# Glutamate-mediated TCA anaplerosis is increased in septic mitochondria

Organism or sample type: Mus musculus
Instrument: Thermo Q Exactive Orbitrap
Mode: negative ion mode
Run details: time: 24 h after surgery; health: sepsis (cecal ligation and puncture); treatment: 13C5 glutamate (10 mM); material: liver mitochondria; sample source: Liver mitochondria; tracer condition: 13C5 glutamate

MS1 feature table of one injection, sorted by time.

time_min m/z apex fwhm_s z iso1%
23.54 375.280 2.5e6 15 1 22
23.54 443.351 4.5e5 15 1 28
23.56 402.299 2.2e5 15 - -
23.58 343.261 2.0e5 9 - -
23.59 224.130 2.9e5 13 - -
23.62 73.030 3.2e5 4 - -
23.62 370.272 2.0e5 9 1 23
23.63 169.087 2.3e5 9 - -
23.64 228.125 9.8e5 8 1 11
23.67 103.040 3.6e6 4 - -
23.68 552.440 5.1e5 6 1 30
23.69 294.133 1.6e6 8 1 12
23.69 73.030 1.4e6 8 1 4
23.69 376.137 3.8e5 8 1 18
23.73 103.040 3.6e6 4 - -
23.73 200.130 3.9e5 12 1 17
23.73 213.114 3.2e5 7 1 18
23.73 173.119 2.5e5 8 - -
23.75 354.285 3.9e5 11 - -
23.78 353.282 1.9e6 9 - -
23.79 201.114 8.6e5 30 1 12
23.79 127.077 2.7e5 11 - -
23.80 245.140 6.0e5 13 1 13
23.81 270.172 2.5e5 12 1 24
23.82 128.108 3.0e6 2 - -
23.83 226.139 3.8e5 2 - -
23.85 226.141 7.0e5 6 - -
23.86 311.123 2.9e5 8 - -
23.86 226.154 2.5e5 8 - -
23.87 390.152 1.3e6 8 - -
23.87 408.238 4.9e5 9 1 22
23.87 566.456 4.5e5 8 1 33
23.87 388.272 2.8e5 8 - -
23.87 472.156 2.5e5 8 1 22
23.87 352.175 2.3e5 8 1 21
23.88 475.281 1.2e6 5 1 27
23.88 453.299 6.7e5 6 1 29
23.88 436.221 3.7e5 8 1 18
23.89 170.119 8.5e5 9 1 9
23.89 296.188 2.8e5 6 - -
23.89 386.256 2.6e5 8 1 23
23.90 110.976 2.6e6 84 - -
23.90 227.143 4.8e5 8 - -
23.90 254.141 3.4e5 8 1 19
23.90 688.429 2.8e5 6 1 41
23.90 97.030 2.2e5 7 - -
23.91 391.155 2.0e5 9 - -
23.96 299.027 2.5e5 9 - -
23.97 281.188 2.2e5 8 1 23
24.00 197.119 3.0e5 10 1 20
24.03 293.138 7.0e5 13 - -
24.04 140.080 3.4e6 15 1 5
24.04 97.066 3.2e5 15 - -
24.04 71.050 2.6e5 11 - -
24.05 110.976 2.2e6 7 - -
24.05 509.361 2.2e5 6 1 29
24.07 194.156 6.9e5 9 1 13
24.08 168.990 1.4e6 26 - -
24.08 342.229 5.3e5 9 1 19
24.08 213.141 2.8e5 14 - -
24.08 213.139 2.0e5 15 - -
24.09 318.185 2.9e5 7 1 21
24.12 85.030 2.1e6 16 - -
24.13 99.045 2.1e5 16 - -
24.13 241.157 2.0e5 8 - -
24.16 230.987 2.2e5 6 - -
24.17 185.119 6.1e5 12 1 10
24.20 256.156 1.9e5 8 - -
24.21 215.129 7.8e5 8 - -
24.21 276.128 2.2e5 6 - -
24.22 196.098 1.5e6 8 - -
24.25 243.172 9.3e5 13 1 12
24.27 156.103 4.9e6 4 - -
24.29 353.282 7.3e5 10 1 25
24.30 399.324 3.7e6 18 1 24
24.30 207.151 3.9e5 12 - -
24.30 200.166 3.7e5 9 1 14
24.31 339.302 3.7e6 17 - -
24.31 266.177 1.6e6 9 1 16
24.31 375.280 6.8e5 18 1 22
24.31 499.413 3.9e5 19 - -
24.31 264.138 3.0e5 11 - -
24.34 288.182 4.0e6 10 1 15
24.34 340.306 7.7e5 16 1 11
24.34 249.125 3.9e5 7 1 12
24.34 282.172 2.6e5 9 - -
24.34 443.351 2.3e5 13 1 31
24.34 204.104 2.1e5 7 - -
24.35 283.240 5.9e5 11 - -
24.35 231.115 3.4e5 7 1 13
24.36 343.261 1.8e6 12 1 21
24.38 221.083 2.8e5 12 - -
24.39 212.166 8.7e5 10 - -
24.39 355.261 8.6e5 11 1 22
24.41 295.240 2.4e5 12 - -
24.42 241.106 2.5e6 51 - -
24.42 227.130 1.1e6 8 1 14
24.42 215.129 9.1e5 8 1 13
24.42 237.112 2.4e5 6 - -
24.43 96.960 9.7e5 111 - -
24.43 339.182 2.1e5 5 - -
24.44 214.146 2.2e5 21 - -
24.45 103.040 3.8e6 70 - -
24.45 300.255 2.4e6 10 1 18
24.45 358.261 3.9e5 9 1 23
24.45 140.108 3.3e5 20 1 12
24.52 345.016 5.0e5 108 - -
24.53 216.161 1.6e6 15 1 11
24.54 230.177 4.4e5 13 1 13
24.57 217.145 7.7e5 8 1 13
24.58 242.177 1.2e6 8 1 14
24.59 206.119 2.8e5 11 1 13
24.63 139.077 4.9e6 11 - -
24.63 170.155 1.1e6 8 1 9
24.63 129.092 4.9e5 9 - -
24.63 198.150 2.1e5 8 - -
24.64 366.264 3.9e6 8 1 22
24.64 240.161 1.2e6 8 1 14
24.64 448.267 9.1e5 9 1 19
24.64 208.135 8.0e5 9 1 13
24.64 324.144 8.0e5 8 1 17
24.64 569.528 3.5e5 5 1 35
24.64 513.429 2.5e5 8 1 29
24.64 591.510 2.0e5 6 1 37
24.65 494.335 4.5e5 9 1 25
24.65 446.387 2.4e5 10 1 34
24.65 328.177 1.9e5 6 - -
24.68 144.103 4.5e5 14 - -
24.68 297.219 3.8e5 8 1 18
24.72 353.282 9.0e5 10 1 23
24.73 241.157 4.2e5 8 1 15
24.74 300.255 2.5e6 9 1 19
24.74 223.096 7.3e5 8 1 14
24.75 139.077 4.7e6 9 - -
24.75 142.124 1.3e6 9 1 7
24.75 274.203 1.2e6 9 1 17
24.75 223.146 4.8e5 7 1 18
24.75 244.156 4.5e5 19 1 13
24.75 169.124 3.8e5 9 - -
24.75 428.315 2.5e5 10 1 24
24.75 155.119 2.2e5 15 - -
24.76 214.182 2.7e6 185 1 14
24.76 141.092 1.4e6 11 1 9
24.76 94.030 8.8e5 431 - -
24.76 181.010 2.2e5 62 - -
24.81 263.013 4.5e5 100 - -
24.82 298.203 4.5e5 8 1 19
24.83 228.161 8.4e5 6 1 13
24.85 185.130 5.0e5 7 1 11
24.87 173.119 2.4e5 6 - -
24.87 229.156 2.3e5 8 - -
24.89 430.145 2.2e5 17 - -
24.90 490.241 2.4e5 11 1 29
24.91 390.152 4.0e6 14 1 17
24.91 408.238 1.2e6 10 1 22
24.91 472.156 5.8e5 14 1 22
24.91 346.095 3.3e5 10 - -
24.91 262.122 2.2e5 7 - -
24.91 264.161 2.0e5 9 - -
24.92 110.976 2.9e6 51 - -
24.92 249.033 7.8e5 6 1 17
24.92 284.104 5.8e5 7 1 12
24.92 724.412 4.5e6 6 1 38
24.92 557.284 2.0e6 7 1 32
24.92 182.155 1.3e6 7 1 16
24.92 973.540 1.2e6 6 1 55
24.92 155.033 9.9e5 9 - -
24.92 294.133 8.8e5 9 - -
24.92 352.175 7.6e5 8 1 21
24.92 126.129 6.7e5 8 1 12
24.92 311.123 6.0e5 8 1 18
24.92 227.143 5.0e5 8 1 11
24.92 386.256 2.8e5 7 1 26
24.92 639.286 2.3e5 9 - -
24.92 493.330 2.1e5 7 - -
24.93 322.164 5.1e5 8 1 18
24.93 124.041 4.7e5 3 - -
24.93 566.455 4.4e5 10 1 45
24.93 573.278 2.7e5 8 - -
24.93 806.414 2.3e5 6 1 40
24.94 436.221 9.8e5 8 - -
24.94 210.145 9.7e5 3 - -
24.94 128.108 9.5e5 4 1 8
24.95 228.150 6.4e5 7 - -
24.95 226.137 2.9e5 6 - -
24.95 381.240 2.3e5 6 - -
24.96 211.148 9.3e5 3 - -
24.96 489.296 1.9e5 5 - -
24.97 437.303 1.5e6 6 1 25
24.97 152.072 3.8e5 5 - -
24.98 240.161 3.8e6 9 - -
24.98 226.152 5.0e5 8 - -
24.98 274.105 3.1e5 15 - -
24.98 376.136 2.6e5 13 - -
24.99 124.041 9.7e5 5 1 8
24.99 258.172 3.4e5 7 - -
25.00 211.148 1.1e6 7 1 13
25.00 269.089 1.1e6 111 1 9
25.00 152.072 4.3e5 7 - -
25.00 246.127 3.3e5 10 1 17
25.00 166.088 2.1e5 7 - -
25.01 214.182 1.4e6 3 - -
25.01 241.165 6.2e5 9 - -
25.01 200.138 2.1e5 10 - -
25.02 212.157 2.5e6 10 1 4
25.02 292.154 1.5e6 9 1 15
25.02 209.266 2.4e5 6 - -
25.02 211.040 2.2e5 6 - -
25.03 210.146 2.4e6 7 - -
25.03 210.156 1.9e6 9 1 6
25.03 210.157 9.3e5 7 1 12
25.03 282.172 6.7e5 14 - -
25.04 209.068 8.2e5 73 1 21
25.04 200.130 5.2e5 7 1 12
25.05 87.045 4.8e6 18 - -
25.05 199.135 1.6e6 10 - -
25.05 124.041 8.2e5 5 - -
25.05 244.156 6.7e5 7 - -
25.06 96.960 9.7e5 219 - -
25.07 366.264 3.5e5 22 1 28
25.08 214.182 1.9e6 4 - -
25.19 210.146 4.5e5 16 - -
25.20 347.235 1.2e6 8 1 22
25.20 227.091 3.3e5 182 - -
25.21 312.183 4.9e5 8 1 20
25.21 574.388 2.2e5 7 - -
25.24 142.124 9.9e5 9 1 9
25.28 200.166 7.5e5 8 1 12
25.29 353.282 9.9e5 8 1 19
25.30 241.106 2.4e6 183 - -
25.30 340.306 2.2e5 30 - -
25.31 87.045 4.9e6 3 - -
25.36 227.130 4.4e5 9 1 15
25.36 324.180 4.0e5 7 1 17
25.36 264.159 3.4e5 7 - -
25.37 237.162 2.6e5 9 1 17
25.38 215.185 3.7e5 235 - -
25.40 343.261 6.1e5 9 1 20
25.40 311.148 2.7e5 6 - -
25.40 469.031 2.0e5 42 - -
25.41 229.145 2.7e6 8 1 12
25.41 296.188 3.8e5 11 - -
25.41 325.175 2.2e5 7 - -
25.43 243.172 2.3e6 8 1 13
25.44 387.027 7.8e5 159 - -
25.44 138.093 3.0e5 8 - -
25.45 311.198 4.2e6 7 1 17
25.45 165.979 1.0e6 7 1 8
25.46 134.007 4.8e6 6 1 7
25.46 127.015 9.7e5 231 - -
25.46 150.002 9.6e5 6 1 8
25.46 252.017 5.5e5 6 1 12
25.47 103.040 3.4e6 217 - -
25.47 298.203 3.0e6 7 1 18
25.47 268.193 6.0e5 9 1 16
25.47 373.272 4.5e5 8 1 17
25.47 210.146 3.1e5 6 - -
25.47 334.020 2.7e5 8 - -
25.48 140.108 5.8e5 11 1 9
25.49 215.129 2.9e5 34 1 16
25.49 380.206 1.9e5 7 - -
25.50 323.110 4.8e5 156 1 14
25.50 293.138 2.8e5 8 - -
25.52 236.097 2.7e6 7 1 11
25.53 231.161 1.2e6 7 1 14
25.53 173.119 9.3e5 10 1 10
25.53 233.117 5.8e5 8 1 15
25.55 280.193 6.2e5 11 1 18
25.56 309.180 3.0e5 22 1 14
25.56 213.150 2.9e5 9 1 14
25.57 87.045 4.9e6 6 - -
25.57 110.976 3.4e6 52 - -
25.57 280.160 4.1e5 243 - -
25.58 158.119 1.2e6 12 - -
25.58 310.164 3.7e5 8 1 15
25.59 347.235 1.7e6 8 1 22
25.60 184.171 1.9e5 8 - -
25.61 87.045 4.6e6 3 - -
25.61 227.177 3.1e6 22 1 13
25.61 239.141 6.4e5 6 1 17
25.61 209.095 3.4e5 8 - -
25.62 268.156 1.9e5 8 - -
25.64 87.045 4.6e6 3 - -
25.64 340.250 3.1e6 8 1 19
25.66 253.145 4.9e5 7 1 16
25.66 209.155 2.6e5 6 - -
25.67 415.319 2.8e5 9 1 27
25.69 256.156 4.1e5 9 1 17
25.69 330.230 3.8e5 8 1 17
25.70 141.092 3.6e6 9 - -
25.70 214.182 2.7e6 314 - -
25.70 223.096 1.3e6 8 1 10
25.70 283.240 6.9e5 10 1 16
25.71 244.156 2.8e5 7 - -
25.72 268.229 2.7e5 7 1 19
25.72 305.099 2.6e5 8 - -
25.73 297.256 2.1e5 11 - -
25.74 165.129 2.9e5 9 - -
25.74 142.096 2.8e5 9 - -
25.75 239.177 2.0e6 8 1 14
25.75 367.298 9.4e5 9 1 24
25.75 166.088 3.2e5 7 - -
25.75 193.088 2.4e5 12 - -
25.76 183.140 6.0e5 12 1 12
25.76 359.292 2.1e5 10 - -
25.77 455.314 2.1e5 7 1 28
25.77 224.130 2.0e5 57 - -
25.77 254.177 2.0e5 8 - -
25.78 299.271 4.1e5 14 1 17
25.78 285.219 2.1e5 18 - -
25.79 287.144 5.8e5 27 - -
25.79 284.188 5.3e5 9 1 19
25.81 208.102 4.9e6 2 - -
25.81 131.072 2.2e5 9 - -
25.82 228.161 3.7e6 8 1 13
25.82 310.164 4.8e5 7 - -
25.83 212.166 4.1e5 14 1 14
25.84 98.061 9.8e5 38 - -
25.84 185.119 3.4e5 8 - -
25.85 380.207 4.4e5 7 1 23
25.87 252.161 2.3e5 9 - -
25.88 277.145 3.9e5 5 1 19
25.89 225.112 8.7e5 7 - -
25.89 304.066 4.3e5 6 1 16
25.89 307.115 2.4e5 6 - -
25.90 143.108 4.3e6 7 1 9
25.91 193.091 8.3e5 7 1 7
25.91 281.224 4.7e5 9 1 17
25.91 312.183 2.9e5 7 1 19
25.92 293.188 7.8e5 9 - -
25.93 252.198 2.2e5 9 - -
25.95 270.245 3.0e5 25 1 19
25.96 296.188 7.0e5 10 - -
25.98 305.083 3.3e5 14 - -
25.99 404.257 3.5e5 8 1 28
25.99 371.256 2.8e5 10 1 19
26.02 322.164 2.5e6 6 1 15
26.02 404.168 7.6e5 6 1 18
26.02 314.198 6.4e5 6 - -
26.03 170.119 1.5e6 8 1 10
26.04 188.112 3.3e5 6 - -
26.04 236.079 2.6e5 6 - -
26.05 209.155 1.4e6 6 1 14
26.05 253.145 1.2e6 6 1 15
26.05 335.149 1.9e5 6 - -
26.08 257.188 2.7e5 13 - -
26.08 367.334 2.7e5 9 - -
26.09 279.161 2.5e5 7 - -
26.10 427.356 3.0e5 10 1 30
26.11 321.129 1.5e6 11 1 17
26.12 514.286 6.1e5 5 1 32
26.13 327.219 2.2e5 6 - -
26.15 359.256 2.5e5 13 1 21
26.17 286.203 1.4e6 12 1 17
26.17 318.229 7.8e5 11 1 19
26.17 294.185 3.3e5 12 - -
26.18 342.302 3.1e5 9 1 23
26.20 226.182 3.5e6 11 1 15
26.20 343.261 1.7e6 8 1 20
26.20 283.240 8.5e5 9 1 16
26.20 339.230 4.3e5 6 1 19
26.21 296.188 5.6e5 6 - -
26.21 286.167 2.9e5 5 - -
26.21 319.217 2.5e5 8 - -
26.22 298.276 3.0e5 9 1 23
26.22 329.234 2.6e5 6 1 21
26.23 251.052 1.9e5 169 - -
26.24 187.134 4.3e5 6 - -
26.24 252.074 4.3e5 6 1 11
26.25 208.135 4.9e5 12 1 14
26.26 298.203 4.7e6 6 1 18
26.26 145.087 2.8e6 8 1 7
26.26 380.207 7.8e5 6 1 17
26.27 87.045 4.7e6 7 - -
26.27 230.177 3.2e6 13 1 13
26.29 427.020 2.0e5 155 - -
26.30 227.130 3.8e6 7 1 14
26.30 183.140 1.2e6 8 1 11
26.30 213.150 6.0e5 11 1 15
26.30 281.144 2.5e5 6 - -
26.32 315.182 4.0e5 6 1 17
26.32 363.230 2.1e5 8 - -
26.32 102.056 2.1e5 22 - -
26.32 243.125 2.0e5 9 - -
26.33 345.016 5.9e5 181 - -
26.33 241.050 4.8e5 5 - -
26.36 87.045 4.8e6 3 - -
26.36 143.108 2.5e6 8 1 8
26.36 305.024 1.4e6 183 - -
26.36 142.020 9.5e5 219 - -
26.36 242.110 2.8e5 182 - -
26.36 381.238 2.4e5 11 1 21
26.37 282.208 9.2e5 12 1 17
26.37 225.112 4.5e5 7 1 13
26.38 223.021 2.5e6 158 - -
26.38 127.002 1.1e6 214 - -
26.38 263.013 5.9e5 182 - -
26.39 185.044 7.4e5 200 - -
26.41 371.256 4.8e5 9 - -
26.43 223.135 2.5e5 9 - -
